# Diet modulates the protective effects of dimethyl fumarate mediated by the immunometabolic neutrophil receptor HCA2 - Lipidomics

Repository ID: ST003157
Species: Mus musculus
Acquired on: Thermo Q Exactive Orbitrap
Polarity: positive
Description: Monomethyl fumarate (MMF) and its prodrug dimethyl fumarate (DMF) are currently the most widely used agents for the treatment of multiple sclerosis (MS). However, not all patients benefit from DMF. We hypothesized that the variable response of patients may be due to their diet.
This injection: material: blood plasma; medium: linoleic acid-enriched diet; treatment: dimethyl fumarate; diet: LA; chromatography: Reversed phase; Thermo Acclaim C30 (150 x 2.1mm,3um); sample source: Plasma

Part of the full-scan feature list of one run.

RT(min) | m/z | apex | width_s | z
17.44 | 694.683 | 2.2e5 | 10 | -
17.44 | 716.655 | 2.2e5 | 26 | 1
17.47 | 705.580 | 4.9e5 | 11 | 1
17.49 | 1401.225 | 1.1e6 | 7 | 1
17.52 | 781.575 | 2.4e6 | 6 | -
17.52 | 851.699 | 1.5e6 | 11 | 1
17.56 | 848.692 | 1.7e6 | 9 | 1
17.56 | 743.619 | 1.2e6 | 11 | -
17.60 | 829.715 | 9.6e6 | 16 | 1
17.60 | 774.543 | 1.7e6 | 17 | 1
17.60 | 939.788 | 1.2e6 | 17 | -
17.64 | 1372.119 | 7.6e6 | 15 | 1
17.64 | 725.638 | 7.2e6 | 15 | 1
17.64 | 757.554 | 6.7e6 | 12 | 1
17.64 | 1424.132 | 6.2e6 | 12 | 1
17.64 | 339.032 | 1.6e6 | 12 | -
17.64 | 962.755 | 1.3e6 | 12 | 1
17.64 | 339.283 | 1.3e6 | 12 | -
17.64 | 858.693 | 1.3e6 | 17 | 1
17.64 | 808.700 | 1.3e6 | 14 | -
17.64 | 663.452 | 1.3e6 | 22 | -
17.64 | 1415.106 | 1.2e6 | 10 | -
17.64 | 664.457 | 9.5e5 | 18 | -
17.64 | 338.044 | 9.4e5 | 10 | -
17.64 | 627.532 | 9.0e5 | 17 | -
17.64 | 301.748 | 8.4e5 | 10 | -
17.69 | 684.564 | 1.2e7 | 15 | -
17.69 | 684.692 | 4.8e6 | 12 | -
17.69 | 467.373 | 4.4e6 | 12 | 1
17.69 | 684.517 | 2.7e6 | 12 | -
17.69 | 893.527 | 2.1e6 | 15 | 1
17.69 | 1492.121 | 2.0e6 | 10 | -
17.69 | 634.647 | 2.0e6 | 10 | -
17.69 | 1441.123 | 1.9e6 | 10 | 1
17.69 | 988.768 | 1.6e6 | 13 | 1
17.69 | 996.328 | 1.3e6 | 7 | -
17.69 | 1427.142 | 1.2e6 | 13 | -
17.69 | 782.682 | 1.2e6 | 15 | -
17.69 | 747.523 | 1.1e6 | 17 | -
17.69 | 787.639 | 1.1e6 | 12 | -
17.69 | 774.637 | 9.4e5 | 19 | -
17.69 | 961.519 | 8.5e5 | 17 | -
17.72 | 693.603 | 2.1e6 | 10 | 1
17.72 | 826.710 | 1.3e6 | 21 | 1
17.72 | 751.654 | 1.2e6 | 11 | -
17.72 | 994.328 | 1.1e6 | 9 | -
17.72 | 825.540 | 1.1e6 | 17 | 1
17.72 | 966.807 | 7.5e5 | 17 | -
17.72 | 727.666 | 7.4e5 | 15 | -
17.72 | 570.547 | 6.7e5 | 24 | -
17.72 | 282.278 | 3.7e5 | 15 | -
17.76 | 731.556 | 4.5e6 | 14 | 1
17.76 | 465.393 | 3.2e6 | 13 | 1
17.76 | 1399.141 | 2.3e6 | 9 | -
17.76 | 856.715 | 2.1e6 | 22 | 1
17.76 | 628.373 | 1.5e6 | 9 | -
17.76 | 783.572 | 1.2e6 | 21 | -
17.76 | 789.621 | 9.1e5 | 52 | -
17.81 | 1339.204 | 1.5e6 | 7 | 1
17.81 | 788.651 | 1.4e6 | 9 | -
17.81 | 1298.141 | 1.3e6 | 9 | 1
17.81 | 1273.130 | 1.3e6 | 9 | 1
17.81 | 608.632 | 9.8e5 | 9 | -
17.81 | 832.670 | 5.7e5 | 7 | -
17.81 | 631.562 | 5.5e5 | 12 | -
17.81 | 810.717 | 4.8e5 | 10 | -
17.81 | 1131.314 | 4.1e5 | 10 | -
17.81 | 854.698 | 4.0e5 | 15 | -
17.84 | 1403.223 | 5.4e6 | 13 | 1
17.84 | 549.487 | 4.6e6 | 9 | 1
17.84 | 638.644 | 3.8e6 | 9 | 1
17.84 | 1429.239 | 1.8e6 | 6 | 1
17.84 | 620.635 | 8.4e5 | 9 | -
17.84 | 748.644 | 3.9e5 | 8 | -
17.84 | 841.690 | 3.6e5 | 8 | -
17.84 | 817.710 | 3.4e5 | 13 | -
17.84 | 1015.695 | 3.1e5 | 8 | -
17.84 | 869.719 | 2.3e5 | 13 | -
17.87 | 757.574 | 1.2e7 | 13 | 1
17.87 | 523.472 | 6.6e6 | 10 | 1
17.87 | 764.675 | 5.0e6 | 10 | 1
17.87 | 1455.254 | 2.8e6 | 8 | 1
17.87 | 777.671 | 2.2e6 | 10 | -
17.87 | 719.618 | 2.2e6 | 10 | 1
17.87 | 809.587 | 1.9e6 | 10 | 1
17.87 | 778.664 | 1.9e6 | 10 | 1
17.87 | 605.548 | 1.6e6 | 10 | 1
17.87 | 1324.159 | 1.4e6 | 10 | 1
17.87 | 737.717 | 8.7e5 | 8 | -
17.87 | 1476.180 | 8.5e5 | 7 | 1
17.87 | 945.562 | 7.3e5 | 10 | 1
17.87 | 569.456 | 6.9e5 | 7 | -
17.87 | 565.554 | 5.8e5 | 8 | -
17.87 | 814.689 | 5.3e5 | 18 | -
17.87 | 1013.548 | 4.9e5 | 13 | 1
17.87 | 800.561 | 4.6e5 | 8 | -
17.87 | 1458.189 | 4.5e5 | 7 | 1
17.87 | 1081.535 | 4.5e5 | 7 | -
17.87 | 877.572 | 3.9e5 | 10 | -
17.87 | 799.560 | 3.9e5 | 10 | -
17.87 | 750.659 | 3.8e5 | 10 | -
17.87 | 661.629 | 3.8e5 | 10 | -
17.87 | 826.578 | 3.7e5 | 10 | 1
17.87 | 656.583 | 3.5e5 | 31 | -
17.87 | 600.591 | 3.4e5 | 10 | -
17.87 | 922.722 | 2.9e5 | 13 | -
17.87 | 878.699 | 2.2e5 | 15 | -
17.91 | 786.660 | 1.2e7 | 10 | 1
17.91 | 791.615 | 7.0e6 | 10 | 1
17.91 | 547.472 | 3.9e6 | 10 | 1
17.91 | 491.409 | 1.9e6 | 10 | 1
17.91 | 1510.225 | 1.1e6 | 7 | 1
17.91 | 807.590 | 6.3e5 | 10 | -
17.91 | 383.315 | 4.7e5 | 7 | -
17.91 | 1102.842 | 4.6e5 | 15 | 1
17.91 | 852.682 | 4.0e5 | 22 | -
17.91 | 801.686 | 3.1e5 | 20 | -
17.91 | 899.730 | 2.8e5 | 15 | -
17.93 | 830.698 | 3.9e6 | 21 | 1
17.93 | 896.708 | 7.2e5 | 36 | 1
17.93 | 1487.231 | 7.1e5 | 15 | -
17.93 | 804.683 | 4.6e5 | 26 | -
17.93 | 839.673 | 2.6e5 | 10 | 1
17.93 | 790.627 | 2.5e5 | 26 | -
17.97 | 1391.239 | 1.0e7 | 10 | 1
17.97 | 1339.207 | 3.1e6 | 10 | 1
17.97 | 682.671 | 8.2e5 | 13 | 1
17.97 | 704.652 | 4.8e5 | 10 | 1
17.97 | 1422.194 | 3.9e5 | 9 | 1
17.97 | 1441.252 | 3.4e5 | 8 | -
17.97 | 709.554 | 2.5e5 | 10 | -
18.02 | 1322.265 | 4.2e6 | 7 | 1
18.02 | 614.624 | 2.9e6 | 9 | 1
18.02 | 1365.223 | 1.4e6 | 9 | 1
18.02 | 688.601 | 7.3e5 | 11 | -
18.02 | 880.716 | 7.0e5 | 26 | 1
18.02 | 575.504 | 6.4e5 | 11 | -
18.02 | 898.725 | 4.2e5 | 18 | -
18.02 | 602.623 | 4.1e5 | 7 | -
18.02 | 264.268 | 3.6e5 | 7 | -
18.02 | 740.615 | 3.5e5 | 7 | -
18.02 | 709.696 | 3.4e5 | 9 | -
18.02 | 708.698 | 2.5e5 | 9 | -
18.02 | 944.579 | 2.4e5 | 9 | -
18.02 | 806.570 | 2.3e5 | 48 | -
18.06 | 1417.256 | 1.0e6 | 11 | 1
18.06 | 735.569 | 3.5e5 | 17 | -
18.09 | 862.713 | 5.3e5 | 12 | 1
18.09 | 888.709 | 4.1e5 | 9 | 1
18.12 | 843.733 | 1.1e6 | 18 | 1
18.12 | 545.457 | 8.9e5 | 24 | 1
18.12 | 721.580 | 7.2e5 | 10 | 1
18.12 | 1128.859 | 4.1e5 | 21 | 1
18.12 | 978.791 | 3.5e5 | 12 | 1
18.12 | 893.665 | 3.2e5 | 9 | -
18.12 | 657.582 | 3.0e5 | 13 | 1
18.12 | 383.331 | 2.6e5 | 49 | 1
18.15 | 768.620 | 4.9e6 | 26 | -
18.15 | 699.598 | 7.3e5 | 10 | 1
18.15 | 1354.227 | 4.9e5 | 18 | 1
18.15 | 745.636 | 4.3e5 | 22 | 1
18.15 | 837.655 | 3.8e5 | 9 | -
18.17 | 846.696 | 1.7e6 | 20 | 1
18.17 | 711.570 | 1.7e6 | 21 | 1
18.17 | 1448.215 | 5.4e5 | 12 | 1
18.17 | 517.426 | 3.1e5 | 13 | 1
18.17 | 1422.200 | 3.1e5 | 12 | 1
18.17 | 1370.169 | 2.4e5 | 10 | 1
18.21 | 698.631 | 1.3e7 | 12 | 1
18.21 | 481.426 | 3.2e6 | 10 | 1
18.21 | 507.441 | 1.4e6 | 10 | 1
18.21 | 719.560 | 1.1e6 | 12 | 1
18.21 | 1384.183 | 1.0e6 | 8 | 1
18.21 | 1498.229 | 8.0e5 | 8 | 1
18.21 | 1410.197 | 6.2e5 | 10 | 1
18.21 | 453.394 | 4.3e5 | 12 | 1
18.24 | 724.646 | 6.2e6 | 10 | 1
18.24 | 729.601 | 6.2e6 | 12 | 1
18.24 | 872.711 | 4.2e6 | 19 | 1
18.24 | 833.607 | 2.5e6 | 12 | 1
18.24 | 1068.351 | 9.0e5 | 10 | 1
18.24 | 795.651 | 7.6e5 | 8 | 1
18.24 | 745.576 | 5.2e5 | 10 | 1
18.24 | 854.699 | 4.9e5 | 10 | 1
18.24 | 894.696 | 4.1e5 | 17 | 1
18.24 | 595.473 | 4.0e5 | 8 | 1
18.24 | 567.441 | 3.7e5 | 8 | 1
18.24 | 853.705 | 3.1e5 | 8 | -
18.24 | 1524.246 | 3.0e5 | 8 | 1
18.24 | 521.458 | 2.9e5 | 12 | -
18.24 | 1613.279 | 2.8e5 | 8 | -
18.24 | 661.556 | 2.2e5 | 10 | 1
18.28 | 838.693 | 1.5e6 | 10 | 1
18.28 | 843.648 | 1.4e6 | 10 | 1
18.28 | 1014.789 | 6.0e5 | 12 | 1
18.28 | 966.756 | 5.8e5 | 16 | 1
18.28 | 1036.770 | 3.3e5 | 14 | 1
18.28 | 1058.753 | 2.3e5 | 12 | 1
18.31 | 1203.338 | 6.2e5 | 11 | 1
18.31 | 1202.338 | 4.5e5 | 11 | -
